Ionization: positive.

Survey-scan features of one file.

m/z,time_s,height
260.894,583,3.0e0
258.892,584,1.6e1
159.968,584,1.4e1
112.514,584,1.1e1
303.887,584,7.3e0
102.032,584,6.1e0
204.974,585,5.1e0
176.968,585,4.8e0
304.881,585,3.2e0
160.960,586,5.8e0
124.957,586,5.1e0
114.077,587,5.1e0
243.887,587,6.7e0
130.012,588,9.1e0
117.938,588,6.9e0
143.038,588,5.3e0
126.969,588,5.1e0
143.957,588,1.6e1
115.964,588,1.6e1
102.014,588,4.8e0
143.963,589,1.9e1
184.981,589,1.8e1
117.957,589,8.1e0
408.790,589,5.1e0
144.982,590,8.1e0
102.129,590,5.1e0
303.891,590,1.0e1
208.943,591,6.1e0
182.184,591,4.1e0
101.012,592,4.1e0
126.963,592,4.1e0
258.886,592,1.3e1
112.517,592,1.0e1
239.168,592,6.1e0
111.519,594,2.1e1
110.018,594,3.6e1
157.999,594,2.2e1
165.983,595,1.0e1
115.968,596,2.0e1
100.012,596,8.6e0
460.279,597,1.4e1
415.213,597,2.2e1
114.012,597,4.1e0
127.976,598,4.1e0
387.210,598,3.0e0
126.958,598,6.1e0
502.276,598,6.1e0
112.961,599,1.5e1
460.263,599,1.3e1
184.986,599,2.1e1
109.526,599,7.1e0
156.992,599,6.1e0
110.515,599,5.1e0
111.983,600,2.2e1
241.883,600,1.6e1
143.964,601,2.0e1
145.932,601,1.6e1
154.993,602,1.6e1
117.936,602,5.1e0
169.974,602,1.4e1
171.151,602,5.1e0
169.981,603,2.0e1
102.121,604,5.1e0
146.974,604,3.0e0
124.956,604,3.0e0
140.997,605,1.1e1
113.016,606,1.6e1
171.991,606,1.1e1
109.017,606,4.1e0
165.978,607,9.1e0
174.949,607,3.2e0
111.982,607,1.6e1
415.217,607,1.4e1
100.010,607,8.1e0
114.018,608,5.1e0
659.358,609,4.2e1
114.068,609,4.1e0
241.894,609,2.1e1
114.973,609,1.1e1
515.333,609,1.0e1
461.275,609,5.1e0
346.304,610,2.7e1
731.293,610,2.4e1
695.399,610,1.9e1
112.519,610,1.3e1
102.010,610,5.1e0
497.308,611,3.9e1
115.968,611,2.8e1
113.019,611,1.3e1
391.294,611,6.1e0
137.998,611,6.0e0
149.026,611,5.1e0
367.143,611,3.7e1
569.244,612,9.1e0
126.963,612,7.1e0
139.018,612,4.1e0
101.511,612,5.1e0
336.256,612,4.1e0
694.402,613,4.1e1
700.341,613,1.8e1
366.146,613,2.3e1
705.332,613,7.1e0
699.361,614,3.5e1
140.996,614,1.6e1
287.881,614,5.1e0
367.146,614,2.5e1
158.006,614,1.7e1
260.888,614,4.1e0
185.995,614,3.0e0
124.949,614,3.0e0
660.366,615,1.6e1
112.961,615,1.0e1
243.878,615,8.1e0
154.990,615,2.0e1
114.975,616,1.2e1
497.314,616,2.6e1
139.988,616,2.5e1
111.521,616,2.1e1
351.269,616,3.0e0
270.887,617,3.0e0
346.292,619,1.7e1
100.011,619,1.2e1
660.359,619,8.1e0
169.978,620,1.5e1
130.004,620,8.5e0
381.250,620,5.1e0
146.980,620,5.1e0
522.252,621,4.1e0
159.966,622,2.1e1
111.114,622,5.1e0
145.929,623,1.1e1
516.318,623,4.1e0
140.995,623,1.3e1
112.964,624,1.5e1
337.235,624,8.1e0
100.013,624,8.9e0
415.209,624,5.1e0
366.149,625,2.1e1
617.274,625,7.1e0
110.520,625,6.1e0
115.969,626,1.9e1
335.258,626,3.6e1
515.317,626,2.6e1
112.954,626,1.0e1
171.993,626,9.4e0
109.523,626,3.0e0
519.324,627,2.8e1
199.988,627,9.1e0
137.977,627,5.1e0
367.650,627,2.1e1
659.366,628,3.2e1
158.001,628,9.1e0
156.966,628,8.1e0
143.958,628,2.6e1
269.180,628,1.0e1
142.967,628,7.6e0
730.783,628,6.1e0
184.985,629,2.7e1
702.328,629,1.0e1
130.011,629,7.1e0
571.241,629,1.1e1
705.325,630,2.2e1
705.839,630,2.2e1
241.884,630,2.1e1
477.278,631,2.4e1
660.378,631,1.8e1
368.148,631,2.6e1
677.390,631,1.2e1
572.239,632,6.1e0
110.519,633,4.1e0
117.932,633,3.2e0
615.296,634,8.1e0
101.056,634,4.1e0
102.030,634,7.1e0
142.951,634,3.0e0
184.987,635,2.6e1
126.963,635,3.0e0
149.956,635,4.1e0
112.517,636,1.2e1
391.290,636,5.1e0
139.989,637,3.0e1
147.965,637,6.7e0
171.150,637,5.1e0
114.968,638,7.1e0
137.955,638,3.0e0
158.006,638,1.7e1
171.994,638,1.0e1
165.988,638,1.0e1
572.249,639,4.1e0
130.015,639,8.1e0
241.888,640,2.0e1
492.268,640,1.6e1
100.955,640,3.0e0
128.033,640,3.0e0
154.990,640,2.2e1
130.008,640,7.1e0
731.287,641,2.6e1
275.891,641,5.1e0
452.256,641,8.1e0
471.070,641,7.0e0
115.964,642,2.5e1
112.959,642,9.1e0
158.004,642,1.3e1
126.960,642,6.1e0
303.884,643,7.1e0
102.035,643,5.1e0
114.972,643,1.0e1
102.124,643,4.1e0
102.015,644,6.1e0
354.280,644,3.1e1
101.011,644,6.1e0
287.111,644,4.1e0
128.953,645,3.8e1
140.996,645,1.6e1
101.070,645,1.1e1
700.345,646,1.9e1
154.988,646,1.7e1
117.935,646,5.1e0
731.285,646,2.1e1
306.884,647,3.0e0
699.350,647,3.9e1
354.274,647,3.0e1
158.004,647,1.7e1
366.143,647,1.5e1
242.887,647,5.1e0
102.023,648,3.2e0
113.018,648,1.7e1
577.268,648,1.4e1
130.012,648,1.0e1
145.953,648,9.1e0
138.984,648,5.1e0
269.183,648,4.1e0
130.968,649,4.1e1
278.225,649,3.3e1
111.521,649,2.8e1
101.007,649,5.1e0
140.989,649,1.6e1
282.912,649,1.0e1
186.961,650,3.8e1
184.984,650,3.0e1
110.525,650,1.3e1
101.509,650,6.1e0
169.981,651,1.5e1
351.147,651,9.1e0
469.124,651,6.1e0
278.221,652,3.3e1
113.012,652,1.2e1
353.156,652,4.1e0
476.281,652,4.3e1
492.254,652,7.2e0
140.994,653,2.2e1
279.230,653,7.1e0
186.585,653,4.1e0
452.253,654,3.0e0
100.959,654,3.0e0
130.969,655,2.9e1
130.011,655,9.1e0
128.955,655,3.2e1
140.952,655,6.1e0
139.990,656,3.1e1
112.516,656,1.6e1
100.007,656,8.1e0
127.969,656,4.1e0
143.963,656,2.8e1
101.009,656,6.1e0
109.517,657,4.1e0
241.882,657,2.1e1
146.989,658,4.1e0
129.042,658,3.0e0
186.959,658,3.9e1
505.250,658,2.5e1
147.972,658,7.2e0
102.008,658,6.1e0
159.971,659,1.4e1
559.179,659,8.1e0
114.014,659,5.1e0
148.966,659,3.0e0
142.985,659,1.3e1
278.223,660,2.1e1
140.957,660,4.1e0
101.501,660,3.0e0
505.262,660,2.1e1
117.957,660,1.3e1
111.985,661,1.5e1
241.885,662,2.1e1
241.199,662,3.0e0
195.981,662,3.0e0
113.020,662,1.1e1
243.887,663,1.0e1
158.004,663,1.9e1
126.959,664,6.1e0
334.169,664,3.0e0
142.991,664,9.1e0
117.962,664,8.1e0
138.987,664,5.4e0
224.986,664,3.0e0
102.129,665,6.1e0
110.517,665,5.1e0
275.883,666,6.1e0
187.951,666,3.0e0
417.228,666,3.0e0
130.971,666,3.3e1
494.334,666,5.1e0
256.921,666,4.7e0
109.020,666,4.1e0
102.133,667,5.1e0
146.977,667,3.0e0
111.518,668,2.4e1
115.965,668,2.2e1
154.991,668,1.5e1
236.937,668,8.1e0
143.959,668,2.5e1
125.973,668,6.1e0
169.981,669,1.2e1
117.961,669,7.1e0
153.982,669,7.1e0
637.211,669,1.3e1
278.619,669,3.0e0
526.516,669,3.0e0
116.970,669,3.0e0
128.951,670,3.2e1
335.261,670,9.1e0
633.192,670,1.4e1
561.275,671,1.3e1
101.075,671,1.1e1
101.505,671,7.1e0
111.521,671,3.3e1
145.942,672,1.2e1
241.888,672,1.8e1
142.994,672,9.1e0
568.247,672,7.1e0
100.012,673,1.0e1
279.159,673,3.0e0
286.120,673,3.0e0
389.788,673,3.0e0
184.988,673,3.0e1
157.998,673,1.2e1
102.035,673,6.7e0
353.269,674,3.7e1
145.954,674,1.2e1
110.018,675,3.6e1
111.979,675,1.7e1
178.998,675,6.1e0
158.005,676,1.3e1
101.508,676,6.1e0
103.957,676,5.1e0
128.952,677,2.7e1
182.973,677,2.6e1
140.995,677,1.8e1
241.883,677,1.7e1
467.111,677,5.1e0
154.988,677,1.6e1
334.253,678,1.8e1
480.310,678,1.3e1
470.218,678,1.0e1
109.526,678,3.0e0
130.005,679,1.0e1
199.983,679,3.0e0
101.071,679,1.4e1
110.519,679,6.0e0
100.009,680,1.3e1
470.235,681,1.3e1
169.976,681,8.2e0
288.636,681,5.1e0
126.951,681,3.5e0
100.963,682,6.1e0
130.968,682,2.6e1
101.013,682,7.1e0
159.963,683,1.2e1
102.034,683,4.3e0
452.240,683,1.7e1
114.966,683,5.1e0
633.192,684,2.2e1
635.194,684,2.0e1
110.524,685,6.1e0
101.065,685,9.1e0
130.010,685,7.1e0
261.226,686,1.6e1
171.989,686,1.0e1
165.982,686,7.7e0
537.313,686,2.2e1
401.293,686,5.1e0
140.999,687,1.5e1
100.013,687,1.3e1
223.980,687,1.1e1
354.275,688,3.2e1
128.951,688,2.8e1
637.218,688,9.1e0
102.509,688,6.1e0
125.966,688,4.1e0
156.990,689,1.2e1
335.253,689,3.9e1
366.375,689,7.1e0
559.166,689,7.1e0
619.321,689,5.1e0
112.521,690,1.6e1
112.965,690,1.0e1
469.250,691,2.1e1
532.349,691,1.9e1
143.960,691,2.7e1
